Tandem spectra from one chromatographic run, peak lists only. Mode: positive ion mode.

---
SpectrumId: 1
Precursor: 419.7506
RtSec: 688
mz_array: [400.8171,391.2247,363.1619,361.1784,241.0409,212.9982,184.0712,140.9859,125.0018,86.0974]
intensity_array: [0.495,0.610,0.905,0.916,0.474,0.547,1.000,0.610,0.642,0.863]

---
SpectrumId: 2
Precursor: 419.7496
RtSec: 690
mz_array: [419.7553,361.1672,339.2210,244.2758,223.0271,184.0757,184.0524,169.0165,125.0004,86.0967]
intensity_array: [0.496,1.000,0.288,0.345,0.367,0.317,0.367,0.446,0.417,0.482]

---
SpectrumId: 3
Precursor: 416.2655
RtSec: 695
mz_array: [416.2694,405.7571,405.2625,404.7617,397.7464,396.7531,396.2520,395.7523,395.6743,356.2107]
intensity_array: [0.158,0.225,0.532,1.000,0.162,0.681,0.440,0.796,0.162,0.155]

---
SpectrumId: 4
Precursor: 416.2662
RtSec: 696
mz_array: [406.2560,405.7584,405.2696,404.7575,397.2579,396.7493,396.2541,395.7503,203.0239,86.0966]
intensity_array: [0.197,0.245,0.260,1.000,0.209,0.177,0.294,0.877,0.111,0.107]

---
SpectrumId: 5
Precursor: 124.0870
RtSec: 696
mz_array: [124.0874,116.9737]
intensity_array: [1.000,0.047]

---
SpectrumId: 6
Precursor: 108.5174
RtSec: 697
mz_array: [108.5171,100.5127,99.5134,98.0130,97.8544]
intensity_array: [1.000,0.113,0.344,0.109,0.101]

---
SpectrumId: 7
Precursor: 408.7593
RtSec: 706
mz_array: [398.8504,357.1928,339.1812,237.1228,217.0163,203.0194,189.0022,185.0112,125.0008,86.0963]
intensity_array: [0.280,0.300,1.000,0.320,0.307,0.373,0.293,0.267,0.287,0.500]

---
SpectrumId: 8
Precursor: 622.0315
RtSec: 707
mz_array: [622.0334,620.3801,619.3727,573.3710,540.0159,329.9609,306.9398,270.9152,244.1559,153.1033]
intensity_array: [1.000,0.057,0.258,0.061,0.061,0.096,0.065,0.067,0.084,0.067]

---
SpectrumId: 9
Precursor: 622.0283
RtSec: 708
mz_array: [622.0303,620.3836,619.4362,619.3603,598.4612,539.9920,477.9904,351.9643,324.7373,247.9316]
intensity_array: [1.000,0.068,0.047,0.168,0.047,0.058,0.075,0.052,0.050,0.069]

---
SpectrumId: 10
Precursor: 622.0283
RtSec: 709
mz_array: [622.0338,620.3807,619.3989,619.3586,540.0151,496.9503,455.9809,393.9706,391.9710,349.9643]
intensity_array: [1.000,0.187,0.166,0.220,0.123,0.090,0.090,0.142,0.073,0.087]

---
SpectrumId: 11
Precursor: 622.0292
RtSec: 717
mz_array: [622.0291,620.3663,619.3643,604.3484,475.9805,331.9520,329.9674,233.1754,225.9337,211.0825]
intensity_array: [1.000,0.106,0.266,0.051,0.062,0.060,0.058,0.054,0.049,0.045]

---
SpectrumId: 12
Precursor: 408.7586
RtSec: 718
mz_array: [398.7419,360.3159,341.1779,215.9622,184.0726,182.0219,169.0133,163.0218,124.9996,99.1155]
intensity_array: [0.479,0.534,1.000,0.534,0.699,0.644,0.767,0.479,0.493,0.493]

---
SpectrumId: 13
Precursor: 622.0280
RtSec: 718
mz_array: [622.0279,620.4512,620.3611,619.4562,619.3622,606.6495,475.9998,331.9528,274.9385,186.9586]
intensity_array: [1.000,0.085,0.138,0.064,0.485,0.062,0.060,0.098,0.080,0.060]

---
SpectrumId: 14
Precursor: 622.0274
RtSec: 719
mz_array: [622.0303,620.3666,619.3740,619.2542,573.3604,475.9684,393.9770,337.2288,290.9259,287.9471]
intensity_array: [1.000,0.223,0.255,0.058,0.067,0.096,0.096,0.060,0.065,0.106]

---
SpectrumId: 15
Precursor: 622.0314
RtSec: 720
mz_array: [622.0288,620.3663,619.3632,540.0068,477.9897,290.9230,274.9255,269.9340,265.9420,184.0749]
intensity_array: [1.000,0.061,0.218,0.072,0.089,0.050,0.061,0.081,0.075,0.058]

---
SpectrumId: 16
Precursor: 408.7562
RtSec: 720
mz_array: [398.3413,389.7504,325.6591,264.2714,217.0322,199.0010,189.0102,184.0741,163.0117,140.9888]
intensity_array: [0.470,0.350,0.393,0.632,0.402,0.333,0.607,0.795,1.000,0.539]

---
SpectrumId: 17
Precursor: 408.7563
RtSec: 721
mz_array: [406.3368,406.2172,398.2658,357.1941,354.1945,339.1923,264.2708,223.0891,189.0074,184.0732]
intensity_array: [0.341,0.333,0.391,0.841,0.435,0.377,0.355,0.355,0.406,1.000]

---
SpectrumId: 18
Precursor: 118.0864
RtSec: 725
mz_array: [118.0868,113.9502]
intensity_array: [1.000,0.037]

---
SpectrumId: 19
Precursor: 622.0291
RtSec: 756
mz_array: [622.0269,620.3811,619.3739,614.7044,540.0048,393.9737,290.9257,269.9400,228.9083,221.2267]
intensity_array: [1.000,0.117,0.383,0.053,0.085,0.054,0.115,0.056,0.056,0.058]

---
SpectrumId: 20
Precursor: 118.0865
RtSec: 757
mz_array: [118.0866,76.9337]
intensity_array: [1.000,0.017]

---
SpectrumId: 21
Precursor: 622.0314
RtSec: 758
mz_array: [622.0319,620.3698,619.3673,619.2927,618.6006,573.3578,540.0071,477.9743,308.9427,225.2196]
intensity_array: [1.000,0.153,0.411,0.049,0.075,0.089,0.096,0.083,0.058,0.049]

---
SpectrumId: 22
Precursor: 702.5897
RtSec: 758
mz_array: [702.5909,700.4939,561.4839,541.5392,540.5323,522.5259,284.2950,266.2841,256.2626,184.0734]
intensity_array: [0.147,0.287,0.120,0.487,1.000,0.761,0.194,0.214,0.118,0.766]

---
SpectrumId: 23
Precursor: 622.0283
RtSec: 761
mz_array: [622.0302,620.3641,619.3785,618.5854,573.3557,475.9875,395.9637,329.9622,290.9268,123.9986]
intensity_array: [1.000,0.235,0.466,0.074,0.071,0.124,0.092,0.073,0.079,0.071]

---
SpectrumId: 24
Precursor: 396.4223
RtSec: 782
mz_array: [396.4226,381.3905,367.2203,352.1186,329.7759,309.1584,265.2678,184.2202,157.1306,135.1174]
intensity_array: [1.000,0.065,0.080,0.046,0.048,0.049,0.078,0.097,0.086,0.061]

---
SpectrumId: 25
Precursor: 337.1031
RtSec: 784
mz_array: [337.1068,335.2209,335.1400,277.2177,257.0843,251.1368,236.0728,177.8877,163.0140,151.0728]
intensity_array: [1.000,0.324,0.123,0.081,0.074,0.151,0.074,0.102,0.088,0.081]

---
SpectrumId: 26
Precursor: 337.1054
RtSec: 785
mz_array: [337.1057,335.2196,335.1775,317.1437,297.2207,277.1637,272.2059,235.1738,195.1178,190.0795]
intensity_array: [1.000,0.292,0.084,0.081,0.107,0.111,0.091,0.087,0.084,0.128]

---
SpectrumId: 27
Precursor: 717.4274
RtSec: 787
mz_array: [717.4272,577.5198,498.2832,497.2807,441.2191,229.1413,228.1497,193.1595,184.0738,151.1142]
intensity_array: [0.929,0.123,0.293,1.000,0.097,0.047,0.045,0.114,0.270,0.061]

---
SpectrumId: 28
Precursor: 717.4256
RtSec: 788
mz_array: [717.4186,577.5212,573.4961,499.2935,498.2812,497.2821,290.7336,184.0756,184.0483,87.0411]
intensity_array: [1.000,0.323,0.093,0.106,0.376,0.640,0.066,0.564,0.077,0.140]

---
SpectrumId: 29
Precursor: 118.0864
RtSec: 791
mz_array: [118.0861,76.9286]
intensity_array: [1.000,0.028]

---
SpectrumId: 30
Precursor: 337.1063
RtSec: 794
mz_array: [337.1083,335.2169,313.7309,298.1715,295.9432,277.1854,271.2080,195.1710,173.0959,107.9663]
intensity_array: [1.000,0.092,0.064,0.079,0.069,0.079,0.066,0.064,0.071,0.059]

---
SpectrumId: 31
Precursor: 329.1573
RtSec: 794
mz_array: [329.1617,327.2855,281.9055,263.8893,262.8993,232.8588,168.0023,162.9097,160.9157,158.9643]
intensity_array: [1.000,0.142,0.309,0.345,0.329,0.142,0.134,0.114,0.118,0.203]

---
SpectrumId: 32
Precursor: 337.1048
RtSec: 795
mz_array: [337.1060,335.2266,335.1841,334.7573,226.1366,198.1871,175.1291,170.1555,151.0968,107.9669]
intensity_array: [1.000,0.136,0.109,0.093,0.101,0.097,0.101,0.109,0.089,0.093]

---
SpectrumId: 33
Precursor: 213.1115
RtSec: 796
mz_array: [213.1103,130.0900]
intensity_array: [1.000,0.388]

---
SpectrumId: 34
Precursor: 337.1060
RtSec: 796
mz_array: [337.1074,335.2075,335.1855,335.1528,317.1756,270.9727,217.0386,206.0544,177.0086,99.0397]
intensity_array: [1.000,0.076,0.098,0.069,0.076,0.080,0.080,0.065,0.084,0.073]

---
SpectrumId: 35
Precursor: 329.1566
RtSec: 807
mz_array: [329.1597,283.8948,281.9217,263.8820,262.8935,258.8973,243.8820,230.8963,217.8954,80.9492]
intensity_array: [1.000,0.118,0.095,0.187,0.118,0.121,0.102,0.102,0.092,0.092]

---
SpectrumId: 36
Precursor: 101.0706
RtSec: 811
mz_array: [101.0727,99.0039,98.0129]
intensity_array: [1.000,0.163,0.124]

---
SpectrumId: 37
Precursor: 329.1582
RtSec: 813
mz_array: [329.1584,327.1663,286.9023,283.0546,281.9030,280.9066,263.8892,262.8848,253.9133,162.9067]
intensity_array: [1.000,0.109,0.105,0.105,0.391,0.102,0.476,0.150,0.143,0.167]

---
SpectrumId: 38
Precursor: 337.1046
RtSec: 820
mz_array: [337.1073,324.7612,319.2739,318.1988,301.1440,295.0889,254.1512,230.0718,193.0630,99.0434]
intensity_array: [1.000,0.121,0.110,0.093,0.090,0.107,0.086,0.121,0.086,0.135]

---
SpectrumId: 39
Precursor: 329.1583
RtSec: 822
mz_array: [329.1592,283.1596,281.9012,234.9014,212.2410,190.2410,183.1744,162.0103,90.9527,83.0883]
intensity_array: [1.000,0.129,0.115,0.086,0.112,0.080,0.089,0.075,0.095,0.109]

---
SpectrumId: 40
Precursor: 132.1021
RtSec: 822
mz_array: [132.1038,121.0113,120.9680,120.0233,112.0176,111.0151,109.0172,97.0111,96.9935,86.0954]
intensity_array: [1.000,0.174,0.153,0.147,0.321,0.347,0.284,0.142,0.168,0.500]

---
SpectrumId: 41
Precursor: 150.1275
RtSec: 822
mz_array: [150.1297,135.1034,133.9270]
intensity_array: [1.000,0.086,0.047]

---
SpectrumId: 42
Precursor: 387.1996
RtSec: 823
mz_array: [387.1999,385.2914,385.2529,350.6589,341.1978,219.0568,216.9366,177.0371,154.0020,80.9479]
intensity_array: [1.000,0.152,0.523,0.088,0.110,0.054,0.058,0.063,0.067,0.085]

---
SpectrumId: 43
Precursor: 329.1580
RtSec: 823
mz_array: [310.3139,304.9952,285.9117,264.8938,263.8899,263.8666,245.8805,158.9612,90.9749,83.0833]
intensity_array: [0.441,0.393,0.464,0.607,1.000,0.476,0.357,0.714,0.369,0.452]

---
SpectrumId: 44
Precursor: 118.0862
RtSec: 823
mz_array: [118.0863,112.9527]
intensity_array: [1.000,0.056]

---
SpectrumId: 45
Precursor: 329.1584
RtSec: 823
mz_array: [329.1570,290.9722,282.8551,281.8824,266.8899,263.8879,257.8877,245.8831,240.8748,90.9769]
intensity_array: [1.000,0.090,0.083,0.085,0.083,0.271,0.098,0.090,0.101,0.127]

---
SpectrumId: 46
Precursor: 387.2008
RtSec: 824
mz_array: [387.2011,385.2572,371.2760,367.2845,367.0039,343.9332,340.3531,274.9685,233.0015,232.0925]
intensity_array: [1.000,0.353,0.047,0.037,0.039,0.044,0.047,0.044,0.046,0.044]

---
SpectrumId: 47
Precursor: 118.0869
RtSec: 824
mz_array: [118.1218,118.0860,117.9787,117.0652,117.0245,116.9714]
intensity_array: [0.056,1.000,0.157,0.039,0.037,0.140]

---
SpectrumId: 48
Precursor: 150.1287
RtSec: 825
mz_array: [150.1267,137.0980,135.1033]
intensity_array: [1.000,0.108,0.064]

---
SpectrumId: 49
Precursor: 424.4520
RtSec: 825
mz_array: [424.4530,422.2453,355.9066,258.8914,222.0142,190.8909,184.9830,174.9896,90.9785,89.0573]
intensity_array: [1.000,0.032,0.026,0.021,0.029,0.022,0.024,0.025,0.035,0.025]

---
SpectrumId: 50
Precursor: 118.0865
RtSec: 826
mz_array: [118.0862,74.9370]
intensity_array: [1.000,0.028]

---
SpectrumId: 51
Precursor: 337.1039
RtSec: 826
mz_array: [337.1025,335.3234,335.2702,335.2168,335.1451,331.9595,331.7830,303.3309,132.0127,85.0937]
intensity_array: [1.000,0.089,0.154,0.250,0.075,0.106,0.092,0.089,0.127,0.086]

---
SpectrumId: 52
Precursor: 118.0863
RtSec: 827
mz_array: [118.0869,100.0422]
intensity_array: [1.000,0.127]

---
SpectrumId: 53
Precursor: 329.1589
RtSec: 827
mz_array: [329.1588,327.3771,288.9139,283.1578,282.0083,281.9006,263.8923,235.8979,97.0689,90.9776]
intensity_array: [1.000,0.088,0.170,0.148,0.082,0.179,0.247,0.135,0.093,0.143]

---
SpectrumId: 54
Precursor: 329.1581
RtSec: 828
mz_array: [329.1553,327.2406,284.9063,263.8827,245.8728,240.8730,222.8620,221.8799,116.9748,90.9783]
intensity_array: [1.000,0.109,0.072,0.127,0.074,0.104,0.120,0.079,0.097,0.323]

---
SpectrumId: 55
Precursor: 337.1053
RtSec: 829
mz_array: [337.1054,335.2201,335.1505,319.1864,266.9861,249.0220,221.0202,187.0769,128.9824,100.0762]
intensity_array: [1.000,0.177,0.091,0.099,0.086,0.129,0.091,0.134,0.078,0.142]

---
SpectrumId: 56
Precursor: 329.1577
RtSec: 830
mz_array: [329.1596,310.3137,286.9074,286.3045,283.8931,281.8983,263.8894,245.8798,230.8910,118.9634]
intensity_array: [1.000,0.084,0.087,0.069,0.078,0.108,0.181,0.111,0.096,0.090]

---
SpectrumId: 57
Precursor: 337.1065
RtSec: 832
mz_array: [337.1041,335.2153,303.2803,296.3257,290.8930,252.8546,208.9150,197.0603,181.0514,167.9202]
intensity_array: [1.000,0.091,0.119,0.077,0.112,0.119,0.098,0.115,0.080,0.087]

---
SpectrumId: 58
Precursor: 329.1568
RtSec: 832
mz_array: [329.1584,263.8871,262.8979,253.9048,245.8792,240.8774,224.7609,158.9703,90.9776,80.9454]
intensity_array: [1.000,0.210,0.133,0.080,0.088,0.102,0.083,0.088,0.271,0.080]

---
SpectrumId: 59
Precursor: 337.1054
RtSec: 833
mz_array: [335.2203,335.1242,272.0806,185.8892,173.1338,140.9730,134.9962,133.9736,133.1027,80.9469]
intensity_array: [0.973,0.811,0.811,0.865,1.000,0.595,0.811,0.595,0.595,0.784]

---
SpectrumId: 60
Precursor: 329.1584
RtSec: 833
mz_array: [329.1558,288.0008,283.1643,281.9049,263.8918,262.8919,235.8999,217.8926,158.9639,135.9618]
intensity_array: [1.000,0.128,0.186,0.190,0.182,0.132,0.186,0.128,0.155,0.120]

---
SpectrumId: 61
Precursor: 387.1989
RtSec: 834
mz_array: [387.1995,385.3020,385.2530,384.9052,342.1906,339.3456,259.2239,222.0339,160.9801,118.0387]
intensity_array: [1.000,0.066,0.301,0.048,0.057,0.082,0.044,0.043,0.064,0.078]

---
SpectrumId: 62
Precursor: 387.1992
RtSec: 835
mz_array: [387.2014,385.2915,385.2581,385.0231,341.1976,339.3414,283.1493,274.8931,221.0177,219.0576]
intensity_array: [1.000,0.092,0.287,0.046,0.112,0.059,0.048,0.048,0.044,0.064]

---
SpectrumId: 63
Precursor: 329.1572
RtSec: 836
mz_array: [329.1591,304.9934,282.2816,281.9032,264.8846,263.8880,240.1371,235.8974,151.0719,90.9779]
intensity_array: [1.000,0.160,0.118,0.323,0.248,0.265,0.156,0.177,0.185,0.168]

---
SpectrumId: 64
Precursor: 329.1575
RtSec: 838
mz_array: [329.1581,283.1509,281.9014,263.8929,262.8971,245.8815,191.9002,158.9638,135.0034,90.9760]
intensity_array: [1.000,0.092,0.104,0.092,0.128,0.206,0.080,0.194,0.094,0.099]

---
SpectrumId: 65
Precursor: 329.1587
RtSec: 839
mz_array: [329.1562,327.3987,286.8953,283.1460,281.9033,263.8976,190.9081,117.9588,90.9784,90.0521]
intensity_array: [1.000,0.185,0.126,0.162,0.257,0.212,0.126,0.180,0.149,0.126]

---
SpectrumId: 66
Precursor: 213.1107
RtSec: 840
mz_array: [213.1125,171.1847,168.1468,167.0404,130.0858,104.0284,85.0856]
intensity_array: [1.000,0.087,0.067,0.057,0.592,0.070,0.057]

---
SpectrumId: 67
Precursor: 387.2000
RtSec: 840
mz_array: [387.2008,385.2563,385.1277,370.2806,343.1704,341.1980,240.9125,235.0440,190.0526,80.9501]
intensity_array: [1.000,0.467,0.052,0.056,0.047,0.085,0.056,0.049,0.059,0.049]

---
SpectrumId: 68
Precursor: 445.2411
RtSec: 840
mz_array: [445.2432,443.3323,443.2877,399.2364,352.8394,313.9347,281.0931,276.1942,187.0366,107.9679]
intensity_array: [1.000,0.151,0.053,0.244,0.069,0.057,0.049,0.059,0.063,0.086]

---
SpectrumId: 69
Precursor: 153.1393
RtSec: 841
mz_array: [153.1399,125.1059]
intensity_array: [1.000,0.044]

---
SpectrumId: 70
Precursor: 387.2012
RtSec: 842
mz_array: [387.2009,385.2549,385.2112,342.7686,234.9557,227.0833,218.9199,216.9256,205.9069,80.9465]
intensity_array: [1.000,0.590,0.075,0.106,0.065,0.065,0.085,0.098,0.073,0.070]

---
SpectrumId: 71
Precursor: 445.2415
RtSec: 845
mz_array: [445.2404,443.3330,443.2098,407.9881,399.2368,217.0948,190.9691,185.9222,140.9648,80.9477]
intensity_array: [1.000,0.149,0.039,0.049,0.059,0.040,0.040,0.042,0.049,0.077]

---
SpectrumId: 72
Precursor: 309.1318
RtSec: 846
mz_array: [309.1275,267.1025,266.9782,236.2057,184.8975,172.9865,140.9033,95.0836,83.0865,80.9495]
intensity_array: [1.000,0.090,0.077,0.071,0.084,0.106,0.135,0.093,0.100,0.170]

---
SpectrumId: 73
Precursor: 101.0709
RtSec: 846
mz_array: [101.0719,98.0120,88.9990]
intensity_array: [1.000,0.060,0.052]

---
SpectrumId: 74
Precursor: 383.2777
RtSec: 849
mz_array: [383.2754,381.1689,341.1355,334.9615,314.9973,287.0371,281.2951,158.9500,140.9610,125.0186]
intensity_array: [1.000,0.102,0.084,0.066,0.060,0.060,0.087,0.090,0.066,0.084]

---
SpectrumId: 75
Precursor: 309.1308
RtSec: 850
mz_array: [309.1333,307.0688,306.8324,268.2928,170.1622,151.0976,140.9043,107.9685,97.1041,90.9742]
intensity_array: [1.000,0.127,0.113,0.163,0.104,0.109,0.380,0.122,0.140,0.100]

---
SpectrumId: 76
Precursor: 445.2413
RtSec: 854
mz_array: [445.2397,443.3432,443.2845,402.9968,399.2332,396.8388,374.9737,352.9497,107.9701,90.9769]
intensity_array: [1.000,0.120,0.195,0.066,0.131,0.058,0.060,0.060,0.062,0.116]

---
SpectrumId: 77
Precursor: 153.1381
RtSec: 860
mz_array: [153.1378,126.1080]
intensity_array: [1.000,0.097]

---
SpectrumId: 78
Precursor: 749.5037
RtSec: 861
mz_array: [749.5038,747.4832,701.4835,685.4365,663.4581,608.3959,607.3892,495.2663,184.0728,87.0553]
intensity_array: [0.406,0.417,0.111,0.140,0.214,0.106,0.106,0.171,0.195,1.000]

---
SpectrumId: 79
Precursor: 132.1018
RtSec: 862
mz_array: [132.0996,121.9649,115.9643,112.0177,111.0218,109.0228,90.9771,86.0955]
intensity_array: [0.883,0.500,0.216,0.216,0.167,0.315,0.235,1.000]

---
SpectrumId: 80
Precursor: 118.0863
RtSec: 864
mz_array: [118.0861,94.9432]
intensity_array: [1.000,0.065]

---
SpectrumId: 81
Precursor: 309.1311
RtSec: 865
mz_array: [309.1349,307.2209,307.1879,262.8896,242.8481,184.8853,175.0405,174.9170,158.9601,80.9470]
intensity_array: [1.000,0.065,0.069,0.069,0.076,0.065,0.090,0.069,0.103,0.103]

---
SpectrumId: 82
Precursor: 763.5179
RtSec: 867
mz_array: [763.5135,761.5977,761.4895,760.5849,760.4894,705.7927,625.5179,185.0774,184.0740,101.0713]
intensity_array: [0.125,0.300,0.091,0.487,0.219,0.100,0.082,0.121,1.000,0.978]

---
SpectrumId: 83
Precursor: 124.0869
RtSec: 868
mz_array: [124.0869,83.0621]
intensity_array: [1.000,0.014]

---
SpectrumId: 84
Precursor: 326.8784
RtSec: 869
mz_array: [325.3265,325.2744,281.9006,279.9005,261.8997,233.9030,161.0138,158.9656,90.9761,80.9481]
intensity_array: [0.190,0.175,0.202,0.194,0.903,0.149,0.119,0.627,1.000,0.116]

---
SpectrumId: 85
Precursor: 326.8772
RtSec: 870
mz_array: [284.9040,262.8994,261.9029,256.8859,249.1907,233.9027,230.8837,228.8933,158.9619,90.9765]
intensity_array: [0.316,0.257,0.240,0.175,0.164,0.222,0.205,0.228,0.766,1.000]

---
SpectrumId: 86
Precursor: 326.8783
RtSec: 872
mz_array: [325.2733,325.2297,283.1591,279.9031,263.7653,261.8972,162.9147,158.9607,99.0427,90.9781]
intensity_array: [0.264,0.214,0.257,0.264,0.200,0.679,0.193,1.000,0.186,0.307]

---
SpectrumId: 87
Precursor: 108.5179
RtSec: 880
mz_array: [106.0127,104.9971,100.0124,98.0119,97.0088,89.9500,88.0063,87.0043,85.0112]
intensity_array: [0.537,0.316,0.221,1.000,0.442,0.274,0.326,0.242,0.358]

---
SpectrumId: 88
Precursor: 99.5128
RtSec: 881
mz_array: [98.0079,97.0103,94.9422,93.0005,92.9490,89.9935,89.0024,88.0024,76.9345]
intensity_array: [0.154,1.000,0.032,0.088,0.180,0.040,0.044,0.166,0.092]

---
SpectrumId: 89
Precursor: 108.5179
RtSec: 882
mz_array: [107.0171,106.0204,101.9672,98.0137,96.0090,95.0152,93.0081,88.0045,87.0041,82.8950]
intensity_array: [0.211,0.244,0.100,0.794,1.000,0.092,0.119,0.247,0.858,0.122]

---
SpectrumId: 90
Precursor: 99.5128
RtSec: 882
mz_array: [98.0076,97.0102,96.9335,96.0110,89.0014,88.0704,88.0031,87.0009,83.9972,74.9369]
intensity_array: [0.029,1.000,0.023,0.095,0.024,0.031,0.224,0.044,0.026,0.035]

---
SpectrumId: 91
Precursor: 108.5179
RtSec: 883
mz_array: [106.0193,103.0960,99.0171,98.0137,97.0110,96.0094,95.0308,95.0081,87.0038,86.0087]
intensity_array: [0.053,0.069,0.085,0.580,0.156,1.000,0.074,0.051,0.937,0.149]

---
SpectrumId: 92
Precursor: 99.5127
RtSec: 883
mz_array: [98.0070,97.9860,97.0102,96.0081,90.9480,89.0010,88.0259,88.0057,87.0039,83.9963]
intensity_array: [0.104,0.039,1.000,0.391,0.034,0.057,0.048,0.524,0.409,0.039]

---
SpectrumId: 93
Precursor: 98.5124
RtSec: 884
mz_array: [97.0089,96.9652,96.0091,95.0314,95.0111,90.0057,88.0046,87.0048,86.0055,74.9972]
intensity_array: [0.458,0.049,1.000,0.033,0.044,0.066,0.216,0.802,0.061,0.040]

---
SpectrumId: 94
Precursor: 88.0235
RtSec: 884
mz_array: [86.0073,81.9373,77.0017,74.9994]
intensity_array: [1.000,0.104,0.240,0.221]

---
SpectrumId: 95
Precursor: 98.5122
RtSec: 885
mz_array: [97.0086,96.0100,95.9843,95.0102,90.9450,88.0217,88.0063,87.0042,86.0053,77.9980]
intensity_array: [0.288,0.916,0.031,0.047,0.044,0.029,0.033,1.000,0.039,0.026]

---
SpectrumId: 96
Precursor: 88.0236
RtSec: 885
mz_array: [86.0050,85.0061,82.0002,77.9990]
intensity_array: [0.552,0.625,0.333,1.000]

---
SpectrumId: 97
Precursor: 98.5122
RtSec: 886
mz_array: [97.0097,96.0096,95.0115,90.9478,88.0014,87.0047,86.9789,86.0074,78.0001,77.9868]
intensity_array: [0.059,1.000,0.091,0.105,0.028,0.885,0.027,0.091,0.036,0.032]

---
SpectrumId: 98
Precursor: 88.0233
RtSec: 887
mz_array: [88.0238,86.0069,85.9867]
intensity_array: [0.283,1.000,0.278]

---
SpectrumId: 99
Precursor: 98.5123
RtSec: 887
mz_array: [97.0104,96.0099,95.0112,90.9473,88.0051,87.0040,86.0068,85.0020,79.0186,77.9993]
intensity_array: [0.077,1.000,0.022,0.116,0.037,0.941,0.066,0.022,0.022,0.067]

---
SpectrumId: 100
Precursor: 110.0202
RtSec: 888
mz_array: [110.0206,108.0179,105.0160,99.0130,98.0136,97.0100,96.0095,87.0045,86.0076,77.9997]
intensity_array: [0.066,0.051,0.076,0.298,0.138,0.049,0.854,1.000,0.060,0.054]

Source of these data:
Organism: Mus musculus
Instrument: Bruker impact HD (Q-TOF)
Study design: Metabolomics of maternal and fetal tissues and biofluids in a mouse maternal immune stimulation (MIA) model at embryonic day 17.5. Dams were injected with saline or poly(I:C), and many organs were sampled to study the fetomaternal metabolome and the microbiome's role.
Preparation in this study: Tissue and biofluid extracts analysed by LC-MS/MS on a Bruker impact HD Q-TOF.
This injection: treatment: poly(I:C) (maternal immune stimulation); time: embryonic day 17.5; material: fetal intestine
Project: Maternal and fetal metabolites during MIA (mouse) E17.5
